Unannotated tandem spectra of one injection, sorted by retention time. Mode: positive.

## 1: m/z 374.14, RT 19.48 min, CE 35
**Vs, above 50% of base peak** 314.90	356.13	312.97	359.02	332.18	181.14	306.56	285.45
**S, 20-50%** 177.06	195.17	167.11	293.55	303.06	164.09

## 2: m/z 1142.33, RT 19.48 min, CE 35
**Vs, above 50% of base peak** 1083.69
**S, 20-50%** 1123.72	1084.71	1082.92
**M, 5-20%** 1124.71	1012.48
**W, below 5%** 1066.73

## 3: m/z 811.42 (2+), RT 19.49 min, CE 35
**Vs, above 50% of base peak** 736.77	680.22
**S, 20-50%** 737.47
**M, 5-20%** 680.84	722.93	1165.53	788.33	666.15	1164.66	728.09	793.94	1222.64	789.04	1166.52

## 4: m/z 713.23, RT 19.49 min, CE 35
**Vs, above 50% of base peak** 695.22	666.29	697.67	535.22	464.28	669.46
**S, 20-50%** 692.46	670.17	345.05	525.38	371.48	357.15	583.67	377.09

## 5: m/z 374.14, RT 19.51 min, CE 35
**Vs, above 50% of base peak** 176.95	332.43	359.09	351.29	164.41	346.14
**S, 20-50%** 323.59	199.33	326.60	195.19	328.95	319.04	360.53	157.35

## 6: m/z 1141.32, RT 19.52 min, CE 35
**Vs, above 50% of base peak** 1082.52
**S, 20-50%** 1122.58	1083.63
**M, 5-20%** 1123.66
**W, below 5%** 1113.82

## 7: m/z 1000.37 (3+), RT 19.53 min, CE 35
**Vs, above 50% of base peak** 985.77	975.86	970.11	980.00
**S, 20-50%** 1316.96	983.31	963.99	945.76	966.38	977.25	946.61	960.84	1308.91	951.92

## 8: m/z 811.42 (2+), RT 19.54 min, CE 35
**Vs, above 50% of base peak** 736.97	680.37
**M, 5-20%** 788.48	1165.47	736.33	722.76	666.16	1222.56	1164.44	793.60	1066.53	737.94
**W, below 5%** 723.51	1166.63

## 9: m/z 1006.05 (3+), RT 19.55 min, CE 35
**Vs, above 50% of base peak** 980.89	988.83	969.45	991.13	965.99	984.99
**S, 20-50%** 926.35	1294.38	962.37	959.82	920.45	963.51	914.87	975.03

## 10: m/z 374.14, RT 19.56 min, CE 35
**Vs, above 50% of base peak** 350.70	356.06	177.26
**S, 20-50%** 353.50	316.15	365.55	164.17	136.47
**M, 5-20%** 348.81	281.88	330.44	342.26	165.40	261.30

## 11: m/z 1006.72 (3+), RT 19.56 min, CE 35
**Vs, above 50% of base peak** 989.23	981.37	991.32	975.56	969.91	985.54
**S, 20-50%** 926.65	988.56	966.43	1303.66	968.54	1427.24	915.01	921.18

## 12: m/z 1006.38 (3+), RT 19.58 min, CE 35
**Vs, above 50% of base peak** 991.08	988.63	975.32	981.31
**S, 20-50%** 989.26	969.75	985.77	1303.32	966.28	926.58	971.59	962.65	985.14
**M, 5-20%** 982.98

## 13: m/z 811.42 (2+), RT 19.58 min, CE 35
**Vs, above 50% of base peak** 736.71	680.34
**S, 20-50%** 737.45
**M, 5-20%** 788.45	1165.53	722.66	666.16	1164.47	1066.46	1222.57	793.98	793.18	1065.42	723.34

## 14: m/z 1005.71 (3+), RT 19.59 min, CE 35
**Vs, above 50% of base peak** 988.29	975.17	984.96	926.18	969.36	990.70	956.80
**S, 20-50%** 961.80	1377.56	1314.03	978.94	963.67	920.34	960.18

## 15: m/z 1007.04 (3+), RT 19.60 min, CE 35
**Vs, above 50% of base peak** 989.18	975.86	991.53	970.15	981.55	985.78
**S, 20-50%** 926.92	966.39
**M, 5-20%** 1303.70	982.82	921.24	962.97	915.37	972.44

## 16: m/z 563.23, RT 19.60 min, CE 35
**Vs, above 50% of base peak** 533.55
**S, 20-50%** 534.56
**M, 5-20%** 532.28	433.15	474.81	505.29	471.39	531.41	475.65	432.08	476.47	401.38
**W, below 5%** 440.87	506.00

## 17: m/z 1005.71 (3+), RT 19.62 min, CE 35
**Vs, above 50% of base peak** 988.73	990.85	969.58
**S, 20-50%** 985.31	981.19	966.08	975.62	951.58	926.48	976.64	1380.78
**M, 5-20%** 982.61	1211.82	971.64

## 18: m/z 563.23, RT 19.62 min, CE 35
**Vs, above 50% of base peak** 533.54	534.46	553.89
**S, 20-50%** 475.34	531.79	432.46	532.71
**M, 5-20%** 400.68	541.05	441.08	441.96	484.03	505.56	486.99

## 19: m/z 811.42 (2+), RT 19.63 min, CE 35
**Vs, above 50% of base peak** 736.89
**S, 20-50%** 680.63
**M, 5-20%** 1165.45	679.91	788.38	722.75	666.12	1164.49	1222.58	793.35	1066.44	1166.43	728.00	794.09

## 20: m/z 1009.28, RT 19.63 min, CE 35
**Vs, above 50% of base peak** 993.35	972.15	903.25	986.67	991.98
**S, 20-50%** 509.22	942.68	881.35	887.51	976.92	347.22	632.78
**M, 5-20%** 700.31	577.53

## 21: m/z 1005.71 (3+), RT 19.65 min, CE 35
**Vs, above 50% of base peak** 980.70	920.28	988.07	985.08
**S, 20-50%** 1427.17	988.72	1302.32	948.91	1417.26	1395.85	1304.08	1434.46	975.00	1218.88

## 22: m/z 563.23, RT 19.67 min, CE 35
**Vs, above 50% of base peak** 534.38	533.76	554.06
**S, 20-50%** 531.56	432.45	400.68	532.36	474.92	442.33	225.11	519.83
**M, 5-20%** 401.53	475.82	549.92

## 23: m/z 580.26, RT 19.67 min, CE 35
**Vs, above 50% of base peak** 368.30	548.25	367.21
**S, 20-50%** 562.39
**M, 5-20%** 299.23	336.39	334.97	192.70	571.35	386.95	474.36	551.45	284.17	549.59

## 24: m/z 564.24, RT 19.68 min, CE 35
**Vs, above 50% of base peak** 534.87	534.23	532.49
**S, 20-50%** 483.15	476.18	554.92	475.09
**M, 5-20%** 554.26	540.55	307.24	402.07	545.98	533.30	535.64

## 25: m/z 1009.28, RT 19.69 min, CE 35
**Vs, above 50% of base peak** 905.16	776.61
**S, 20-50%** 879.74	860.42	680.15	943.00	464.04	786.23
**M, 5-20%** 619.33	720.94

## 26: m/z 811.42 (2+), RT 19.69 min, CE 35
**Vs, above 50% of base peak** 736.61
**S, 20-50%** 680.50	679.79
**M, 5-20%** 788.08	737.41	1164.50	666.06	1165.54	723.08	793.14	722.37	1065.49	1221.52	793.95

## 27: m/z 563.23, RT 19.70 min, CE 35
**Vs, above 50% of base peak** 533.75	534.52
**S, 20-50%** 531.97	540.68	475.39	400.83
**M, 5-20%** 544.97	401.64	554.63	418.98	522.85	441.52	476.02	429.43

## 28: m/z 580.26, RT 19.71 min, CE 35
**Vs, above 50% of base peak** 368.21
**M, 5-20%** 499.28	571.38	548.32	570.71	514.47	448.24	546.84	561.94	551.41	275.53	195.30	558.32	367.02

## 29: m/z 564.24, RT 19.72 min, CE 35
**Vs, above 50% of base peak** 534.50
**S, 20-50%** 532.44	535.38	545.51
**M, 5-20%** 555.27	527.98	400.95	475.97	542.80	503.38	539.36	476.96	498.24	509.74

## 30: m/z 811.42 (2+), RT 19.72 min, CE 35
**Vs, above 50% of base peak** 736.91
**S, 20-50%** 680.10
**M, 5-20%** 788.53	666.18	1165.50	680.92	722.78	793.61	1164.41	1222.54	1066.47
**W, below 5%** 1166.59

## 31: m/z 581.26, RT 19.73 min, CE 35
**Vs, above 50% of base peak** 484.19	419.24	563.20	549.13	398.63	490.81	572.00
**S, 20-50%** 535.91	409.26	368.25	460.10	369.08	338.08	452.05

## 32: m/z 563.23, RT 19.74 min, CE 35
**Vs, above 50% of base peak** 533.59
**S, 20-50%** 534.42
**M, 5-20%** 553.66	532.21	554.54	545.37	400.58	542.54	475.03	531.35	498.79	476.00	441.31	391.87

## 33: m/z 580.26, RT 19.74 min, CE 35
**Vs, above 50% of base peak** 368.31
**S, 20-50%** 571.39	367.21
**M, 5-20%** 195.37	211.59	562.51	449.41	551.00	548.00	543.91	335.30	510.61	360.98	501.02

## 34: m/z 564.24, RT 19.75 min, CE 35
**Vs, above 50% of base peak** 534.50	476.17
**S, 20-50%** 428.20	554.74	535.42	532.49
**M, 5-20%** 546.38	547.20	541.22	485.46	548.84	537.57	536.45	308.20

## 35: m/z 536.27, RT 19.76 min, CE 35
**Vs, above 50% of base peak** 518.14	308.10
**S, 20-50%** 482.85	488.70
**M, 5-20%** 475.45	374.31	339.11	519.21	403.39	360.22	328.23	507.97	421.54	526.58

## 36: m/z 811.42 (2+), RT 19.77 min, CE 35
**Vs, above 50% of base peak** 736.69	680.20
**S, 20-50%** 737.34	1165.47
**M, 5-20%** 788.42	680.97	722.81	666.55	793.65	1222.63	1066.42	738.00	1166.61	723.60

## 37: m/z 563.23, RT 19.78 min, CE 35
**Vs, above 50% of base peak** 533.67	534.38
**M, 5-20%** 531.77	553.47	400.59	475.52	474.76	401.39	532.71	545.22	433.16	554.43	307.22	441.45

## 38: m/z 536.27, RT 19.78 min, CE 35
**Vs, above 50% of base peak** 518.10	308.26
**S, 20-50%** 448.69
**M, 5-20%** 467.88	375.39	434.27	496.37	471.56	469.49	526.86	480.89	506.26	466.69	511.25

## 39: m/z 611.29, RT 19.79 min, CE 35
**Vs, above 50% of base peak** 450.25	399.17	449.24	398.23	579.27
**S, 20-50%** 397.29
**M, 5-20%** 448.23	367.25	438.18	195.19	593.13	437.14	366.25	369.18

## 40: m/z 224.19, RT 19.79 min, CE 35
**Vs, above 50% of base peak** 207.06	182.95	178.15
**S, 20-50%** 206.15	196.17	208.16
**M, 5-20%** 215.24	193.10	165.17	199.82	121.23	164.20	214.48	197.30

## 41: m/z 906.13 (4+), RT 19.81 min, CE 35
**Vs, above 50% of base peak** 1121.22	1121.98
**S, 20-50%** 1170.63	1115.57	1132.42	1159.39	890.65	1082.98	1082.34	1076.61	1109.56	1116.97
**M, 5-20%** 1078.37	1073.16

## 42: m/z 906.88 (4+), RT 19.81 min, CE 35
**Vs, above 50% of base peak** 1121.90	1088.95	1116.04
**S, 20-50%** 1082.97	1171.21	1159.94
**M, 5-20%** 1122.57	1165.33	1132.30	878.15	1154.15	1110.23	878.78	1132.92

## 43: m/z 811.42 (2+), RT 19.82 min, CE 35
**Vs, above 50% of base peak** 736.77	680.61
**S, 20-50%** 737.50
**M, 5-20%** 788.59	1165.55	679.94	722.87	666.09	1164.61	793.48	1222.65	1066.50	1166.59
**W, below 5%** 995.46

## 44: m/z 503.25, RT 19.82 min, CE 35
**Vs, above 50% of base peak** 485.08	407.28	422.12	360.09
**S, 20-50%** 398.11	483.18	413.04	302.20	324.47	474.60	476.13	351.18	467.12	404.12

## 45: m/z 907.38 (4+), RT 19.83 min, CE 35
**Vs, above 50% of base peak** 1122.44
**S, 20-50%** 1115.92	1171.51	1083.39	1089.22	1116.61	1160.11
**M, 5-20%** 1132.99	1121.49	1165.11	1077.10	1110.45	878.83	1154.30

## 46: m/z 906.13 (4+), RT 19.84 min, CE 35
**Vs, above 50% of base peak** 1121.72
**S, 20-50%** 1088.73	1082.89	1115.70	1170.71	1159.70
**M, 5-20%** 1165.01	1132.39	1076.91	1153.74	878.49	1109.88	873.88	890.95

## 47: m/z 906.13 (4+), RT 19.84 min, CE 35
**Vs, above 50% of base peak** 1121.30	1115.39	1088.51
**S, 20-50%** 1082.40	1159.45	1132.11
**M, 5-20%** 1170.44	1126.15	1109.50	1169.23	890.47	1164.60	1015.17	1120.16

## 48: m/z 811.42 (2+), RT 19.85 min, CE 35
**Vs, above 50% of base peak** 736.92
**S, 20-50%** 680.23
**M, 5-20%** 788.45	1165.54	666.22	722.71	680.97	1164.66	793.57	1222.42	1066.46
**W, below 5%** 727.82	723.46

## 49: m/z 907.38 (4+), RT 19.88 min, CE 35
**Vs, above 50% of base peak** 1122.47	1116.19
**S, 20-50%** 1083.27	1088.98	1089.61	1121.73	1165.39	1171.57	1132.97
**M, 5-20%** 1127.25	1170.86	1116.94	1160.46	1153.97

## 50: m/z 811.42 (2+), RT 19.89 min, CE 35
**Vs, above 50% of base peak** 737.17	680.46
**S, 20-50%** 736.49	788.45
**M, 5-20%** 666.53	1165.47	679.84	722.95	793.60	727.94	1222.51	1164.58	1166.53	1066.43

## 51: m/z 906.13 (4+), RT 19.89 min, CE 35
**Vs, above 50% of base peak** 1121.66
**S, 20-50%** 1088.77	1170.66	1115.79	1082.74
**M, 5-20%** 1159.75	1132.35	1109.74	1126.36	1153.49	1115.02	1076.97	1164.58	874.09

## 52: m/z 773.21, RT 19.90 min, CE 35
**Vs, above 50% of base peak** 317.23
**M, 5-20%** 640.85	611.04	479.03	449.31	302.09	358.93
**W, below 5%** 593.06

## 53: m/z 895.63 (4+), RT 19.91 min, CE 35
**Vs, above 50% of base peak** 1107.51	1074.19	1106.89
**S, 20-50%** 1101.18	1150.41	1156.67	1117.76	1068.60	1155.95	867.81
**M, 5-20%** 1145.54	1112.13	1144.75	1139.05

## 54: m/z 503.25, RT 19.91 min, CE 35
**Vs, above 50% of base peak** 347.12	421.36	484.99	424.95
**S, 20-50%** 405.18	379.29	436.15	304.09	493.96	363.11	457.14	406.71	399.13	228.58

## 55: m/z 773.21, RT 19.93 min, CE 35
**Vs, above 50% of base peak** 317.11
**M, 5-20%** 478.98	640.98	449.09	611.07	302.08
**W, below 5%** 754.77	359.06

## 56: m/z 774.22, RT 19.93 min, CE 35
**Vs, above 50% of base peak** 317.12	318.20
**S, 20-50%** 701.77	303.15
**M, 5-20%** 598.40	450.23	640.62	612.35	641.80	756.26	611.57	401.92	360.18	749.23

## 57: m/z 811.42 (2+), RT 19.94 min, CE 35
**Vs, above 50% of base peak** 736.90	680.38
**M, 5-20%** 788.29	1165.55	722.74	666.23	793.64	1164.65	1066.48	1222.65	666.90
**W, below 5%** 788.92	728.01	1166.51

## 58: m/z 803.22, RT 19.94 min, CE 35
**Vs, above 50% of base peak** 347.17
**S, 20-50%** 783.19
**M, 5-20%** 389.24	641.06	760.06	671.37	479.16	727.98	672.58	729.24
**W, below 5%** 784.82	770.14	785.55

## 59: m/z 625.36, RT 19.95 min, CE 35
**Vs, above 50% of base peak** 607.20
**S, 20-50%** 413.20
**M, 5-20%** 381.32	445.34	608.34	427.21	395.33	593.31	450.21	415.31	463.11	231.32
**W, below 5%** 414.36

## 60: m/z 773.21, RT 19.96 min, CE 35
**Vs, above 50% of base peak** 317.15
**M, 5-20%** 640.91	610.90	449.03	302.13
**W, below 5%** 359.24

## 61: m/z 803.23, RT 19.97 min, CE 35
**Vs, above 50% of base peak** 347.15
**M, 5-20%** 332.16	478.97	641.08	509.09	389.05
**W, below 5%** 729.41	670.95	672.84

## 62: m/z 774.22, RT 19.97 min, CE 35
**Vs, above 50% of base peak** 317.12	318.18
**S, 20-50%** 598.07	642.03	714.45	678.71	480.06
**M, 5-20%** 580.20	359.10	692.53	755.55	449.15	611.68	756.56

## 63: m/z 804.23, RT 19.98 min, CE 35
**Vs, above 50% of base peak** 347.08	348.13
**S, 20-50%** 480.03	729.27	332.08
**M, 5-20%** 671.69	641.94	729.94	641.22	673.58	389.18	479.04	390.26	750.30

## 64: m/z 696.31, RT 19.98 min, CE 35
**Vs, above 50% of base peak** 352.67	646.92	360.70	522.74	260.95	278.16	259.15	663.99
**S, 20-50%** 513.97	687.07	454.98	240.21	470.50	434.22

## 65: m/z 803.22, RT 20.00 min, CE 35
**Vs, above 50% of base peak** 347.06
**S, 20-50%** 479.13
**M, 5-20%** 640.92	389.18	332.12	670.91	509.17	491.30
**W, below 5%** 729.61

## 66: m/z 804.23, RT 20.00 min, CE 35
**Vs, above 50% of base peak** 347.10
**S, 20-50%** 479.10
**M, 5-20%** 348.11	389.07	332.21	670.85	508.91	640.96	480.11	641.99
**W, below 5%** 390.17	671.93

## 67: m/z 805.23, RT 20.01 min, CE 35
**Vs, above 50% of base peak** 347.22	349.18
**S, 20-50%** 348.10	672.88	481.29
**M, 5-20%** 642.92	332.11	479.10	480.17	346.13	389.22	390.21	763.06	671.88

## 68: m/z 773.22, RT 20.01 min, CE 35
**Vs, above 50% of base peak** 317.19	553.38	330.15	755.42
**S, 20-50%** 647.18	478.50	526.68	611.30	640.89	301.30	645.05	449.12	597.20	577.77

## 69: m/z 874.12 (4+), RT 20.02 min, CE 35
**Vs, above 50% of base peak** 1078.44
**S, 20-50%** 1045.39	1127.60	1116.37
**M, 5-20%** 1089.00	1039.39	1072.87	1121.78	846.24	1083.96	1460.20	1083.15	1072.09
**W, below 5%** 1040.64

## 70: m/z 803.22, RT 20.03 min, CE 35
**Vs, above 50% of base peak** 347.19
**S, 20-50%** 479.11
**M, 5-20%** 389.16	641.07	670.83	509.07	332.05
**W, below 5%** 491.22

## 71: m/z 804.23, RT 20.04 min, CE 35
**Vs, above 50% of base peak** 347.12
**M, 5-20%** 670.82	332.07	479.16	389.21	508.92	641.06

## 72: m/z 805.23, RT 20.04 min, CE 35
**Vs, above 50% of base peak** 347.08	348.17
**S, 20-50%** 349.17	332.23	672.53	390.14
**M, 5-20%** 481.03	643.16	787.76	680.83	391.14	346.06	658.05	642.16

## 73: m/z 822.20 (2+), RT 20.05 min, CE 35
**Vs, above 50% of base peak** 1186.83	649.11
**S, 20-50%** 840.97
**M, 5-20%** 421.10	347.16	583.12	640.14	593.99	476.09	553.89

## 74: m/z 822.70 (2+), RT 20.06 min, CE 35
**Vs, above 50% of base peak** 649.29	1186.83
**S, 20-50%** 841.00	1187.83
**M, 5-20%** 421.09	347.18	842.06	583.06	756.17
**W, below 5%** 640.04

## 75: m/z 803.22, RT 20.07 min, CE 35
**Vs, above 50% of base peak** 347.13
**S, 20-50%** 479.12	389.21
**M, 5-20%** 670.93	332.02	641.09	508.95
**W, below 5%** 491.10

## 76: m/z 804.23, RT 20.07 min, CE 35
**Vs, above 50% of base peak** 347.05
**M, 5-20%** 479.07	670.82	332.16	389.03	508.88	640.96

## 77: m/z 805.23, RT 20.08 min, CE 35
**Vs, above 50% of base peak** 347.15	348.13
**S, 20-50%** 349.15	643.11	481.12	672.42	332.07
**M, 5-20%** 641.99	791.64	794.68	627.00	479.31	480.06	670.39

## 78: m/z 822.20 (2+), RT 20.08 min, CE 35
**Vs, above 50% of base peak** 1186.84	649.07
**S, 20-50%** 840.99
**M, 5-20%** 347.21	421.18	583.10	756.17	476.18	640.10

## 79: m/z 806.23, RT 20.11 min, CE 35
**Vs, above 50% of base peak** 348.19	347.12	715.56
**S, 20-50%** 349.15	349.97	687.29
**M, 5-20%** 763.18	731.73	631.25	491.07	758.80	673.84	332.73	787.14

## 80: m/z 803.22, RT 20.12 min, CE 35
**Vs, above 50% of base peak** 347.10
**M, 5-20%** 479.10	389.16	640.93	332.11	670.80	508.91

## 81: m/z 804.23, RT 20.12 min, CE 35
**Vs, above 50% of base peak** 347.08
**S, 20-50%** 479.07	348.17
**M, 5-20%** 389.07	332.15	670.89	641.06	508.93	480.14	390.24
**W, below 5%** 729.81	331.34	642.24	671.93

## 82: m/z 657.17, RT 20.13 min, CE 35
**Vs, above 50% of base peak** 333.03
**M, 5-20%** 495.13	318.05

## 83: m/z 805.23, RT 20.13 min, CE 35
**Vs, above 50% of base peak** 347.17	348.07	349.18
**S, 20-50%** 391.13	389.73	672.87	480.98	730.05
**M, 5-20%** 781.55	682.61	716.34	332.21	641.01	658.24

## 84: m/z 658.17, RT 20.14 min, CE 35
**Vs, above 50% of base peak** 334.08	333.06
**M, 5-20%** 496.10	495.16	319.13

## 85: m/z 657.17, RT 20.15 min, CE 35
**Vs, above 50% of base peak** 333.10
**M, 5-20%** 495.01
**W, below 5%** 318.11

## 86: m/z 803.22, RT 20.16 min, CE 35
**Vs, above 50% of base peak** 347.14
**M, 5-20%** 332.04	670.85	479.09	641.12	509.03	389.11	491.10
**W, below 5%** 729.46

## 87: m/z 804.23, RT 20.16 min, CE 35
**Vs, above 50% of base peak** 347.08	348.07
**S, 20-50%** 671.81
**M, 5-20%** 641.47	332.17	786.87	480.10	729.53	781.11	673.16	390.19	389.18	479.17	333.00

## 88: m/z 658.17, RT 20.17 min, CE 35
**Vs, above 50% of base peak** 334.17	333.08
**S, 20-50%** 496.12
**M, 5-20%** 319.04	495.19
**W, below 5%** 318.02

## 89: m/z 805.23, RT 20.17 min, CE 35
**Vs, above 50% of base peak** 347.06
**S, 20-50%** 348.02	349.09	730.67	334.19	596.83	773.03
**M, 5-20%** 729.50	632.10	684.28	522.14	332.10	510.34	786.92

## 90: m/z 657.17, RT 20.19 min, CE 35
**Vs, above 50% of base peak** 333.07
**M, 5-20%** 494.92	318.03

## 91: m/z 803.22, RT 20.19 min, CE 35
**Vs, above 50% of base peak** 347.12
**M, 5-20%** 332.14	479.15	670.83	389.14	641.12	508.95

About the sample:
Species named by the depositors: Spinacia oleracea
Instrument: LTQ-FT (Thermo Fisher Scientific)
Run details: tissue: leaf; cultivar: Kurohaminstarland; organism: Spinacia oleracea
Dataset: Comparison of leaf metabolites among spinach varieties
